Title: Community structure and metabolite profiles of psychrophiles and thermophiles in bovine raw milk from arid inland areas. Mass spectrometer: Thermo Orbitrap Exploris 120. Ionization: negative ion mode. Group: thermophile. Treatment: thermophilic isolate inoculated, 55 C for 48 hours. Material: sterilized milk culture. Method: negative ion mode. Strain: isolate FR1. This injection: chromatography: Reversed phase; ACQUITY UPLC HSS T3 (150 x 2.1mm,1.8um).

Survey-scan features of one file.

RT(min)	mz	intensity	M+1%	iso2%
0.74	319.985	3.9e4	-	-
0.74	265.018	3.6e4	-	-
0.74	141.020	3.4e4	-	-
0.74	237.008	2.8e5	-	-
0.74	293.125	2.5e5	-	-
0.74	217.047	2.4e5	-	-
0.74	264.073	2.3e5	-	-
0.74	102.020	2.3e5	-	-
0.74	131.035	2.1e5	-	-
0.74	266.876	2.1e5	-	-
0.74	297.084	2.0e5	-	-
0.74	118.999	1.9e5	-	-
0.74	211.029	1.9e5	-	-
0.74	251.078	1.9e5	-	-
0.74	277.075	1.8e5	-	-
0.74	283.068	1.8e5	-	-
0.74	209.067	1.8e5	-	-
0.74	308.100	1.7e5	-	-
0.74	172.030	1.5e5	-	-
0.74	188.093	1.5e5	-	-
0.74	246.043	1.4e5	-	-
0.74	262.063	1.4e5	-	-
0.74	168.837	1.3e5	-	-
0.74	236.078	1.3e5	-	-
0.74	248.041	1.3e5	-	-
0.74	104.036	1.3e5	-	-
0.74	321.065	1.3e5	-	-
0.74	172.062	1.3e5	-	-
0.74	159.030	1.3e5	-	-
0.74	164.013	1.2e5	-	-
0.74	485.153	1.2e5	-	-
0.74	222.063	1.2e5	-	-
0.74	214.048	1.2e5	-	-
0.74	113.025	1.1e5	-	-
0.74	252.881	1.1e5	-	-
0.74	249.062	1.0e5	-	-
0.74	281.089	1.0e5	-	-
0.74	159.042	9.9e4	-	-
0.74	202.073	9.9e4	-	-
0.74	343.089	9.0e4	-	-
0.74	172.831	8.8e4	-	-
0.74	279.109	8.7e4	-	-
0.74	290.089	8.5e4	-	-
0.74	185.023	8.3e4	-	-
0.74	231.063	8.3e4	-	-
0.74	241.109	8.1e4	-	-
0.74	229.953	8.0e4	-	-
0.74	290.070	7.9e4	-	-
0.74	365.091	7.9e4	-	-
0.74	294.084	7.7e4	-	-
0.74	306.065	7.6e4	-	-
0.74	306.052	7.5e4	-	-
0.74	418.996	7.4e4	-	-
0.74	233.042	7.3e4	-	-
0.74	276.054	7.1e4	-	-
0.74	147.042	6.8e4	-	-
0.74	239.078	6.5e4	-	-
0.74	327.095	6.1e4	-	-
0.74	201.803	6.0e4	-	-
0.74	145.015	6.0e4	-	-
0.74	231.052	6.0e4	-	-
0.74	275.089	5.8e4	-	-
0.74	231.088	5.8e4	-	-
0.74	260.078	5.8e4	-	-
0.74	349.996	5.3e4	-	-
0.74	115.021	5.3e4	-	-
0.74	367.106	5.1e4	-	-
0.74	379.070	4.9e4	-	-
0.74	185.082	4.6e4	-	-
0.74	114.056	4.2e4	-	-
0.74	245.104	4.0e4	-	-
0.75	169.015	2.8e5	-	-
0.75	174.041	2.6e5	-	-
0.75	268.877	2.6e5	-	-
0.75	233.079	2.5e5	-	-
0.75	256.095	2.4e5	-	-
0.75	174.078	2.3e5	-	-
0.75	248.078	2.0e5	-	-
0.75	160.062	1.9e5	-	-
0.75	173.094	1.9e5	-	-
0.75	218.068	1.9e5	-	-
0.75	217.084	1.8e5	-	-
0.75	126.020	1.8e5	-	-
0.75	116.036	1.7e5	-	-
0.75	185.057	1.7e5	-	-
0.75	440.957	1.7e5	-	-
0.75	404.980	1.6e5	-	-
0.75	230.049	1.5e5	-	-
0.75	442.956	1.4e5	-	-
0.75	262.878	1.4e5	-	-
0.75	260.059	1.4e5	-	-
0.75	247.094	1.4e5	-	-
0.75	220.083	1.3e5	-	-
0.75	173.057	1.3e5	-	-
0.75	204.088	1.3e5	-	-
0.75	454.972	1.2e5	-	-
0.75	275.126	1.2e5	-	-
0.75	406.980	1.2e5	-	-
0.75	130.015	1.1e5	-	-
0.75	372.905	1.1e5	-	-
